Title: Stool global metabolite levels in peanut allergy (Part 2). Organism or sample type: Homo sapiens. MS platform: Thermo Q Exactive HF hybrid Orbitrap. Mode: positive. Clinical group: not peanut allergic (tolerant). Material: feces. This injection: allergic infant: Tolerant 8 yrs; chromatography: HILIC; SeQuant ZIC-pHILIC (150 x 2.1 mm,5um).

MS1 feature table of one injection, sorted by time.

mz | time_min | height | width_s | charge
212.113 | 6.20 | 5.2e5 | 15 | -
226.107 | 6.20 | 4.2e5 | 22 | -
180.066 | 6.20 | 3.5e5 | 25 | -
167.084 | 6.20 | 3.5e5 | 7 | -
198.077 | 6.20 | 3.3e5 | 33 | -
162.067 | 6.20 | 2.8e5 | 19 | -
192.087 | 6.20 | 2.2e5 | 8 | -
199.083 | 6.20 | 2.2e5 | 18 | -
289.117 | 6.20 | 2.0e5 | 24 | -
305.122 | 6.20 | 1.6e5 | 30 | -
245.060 | 6.20 | 1.5e5 | 19 | -
246.098 | 6.20 | 1.5e5 | 10 | -
220.177 | 6.23 | 1.5e5 | 21 | -
168.043 | 6.25 | 2.8e5 | 22 | -
222.088 | 6.25 | 2.8e5 | 9 | -
228.097 | 6.25 | 2.1e5 | 24 | -
226.070 | 6.25 | 1.9e5 | 25 | -
298.174 | 6.25 | 1.8e5 | 34 | -
218.139 | 6.25 | 1.8e5 | 14 | -
208.097 | 6.25 | 1.5e5 | 25 | -
245.058 | 6.25 | 1.5e5 | 26 | -
168.030 | 6.25 | 1.4e5 | 22 | -
173.129 | 6.25 | 1.4e5 | 37 | -
151.062 | 6.27 | 8.1e5 | 16 | -
226.108 | 6.27 | 5.2e5 | 28 | -
257.114 | 6.27 | 4.4e5 | 24 | 1
260.159 | 6.27 | 3.8e5 | 32 | -
217.069 | 6.27 | 2.7e5 | 17 | -
199.108 | 6.27 | 2.5e5 | 21 | -
225.124 | 6.27 | 2.5e5 | 24 | -
188.081 | 6.27 | 1.9e5 | 7 | -
88.076 | 6.27 | 1.6e5 | 38 | -
210.113 | 6.27 | 1.6e5 | 22 | -
290.124 | 6.27 | 1.4e5 | 40 | -
140.035 | 6.27 | 1.3e5 | 15 | -
229.096 | 6.29 | 3.4e5 | 21 | -
229.156 | 6.29 | 2.8e5 | 15 | -
191.111 | 6.29 | 2.4e5 | 55 | -
328.141 | 6.29 | 2.1e5 | 37 | -
162.113 | 6.29 | 2.1e5 | 24 | -
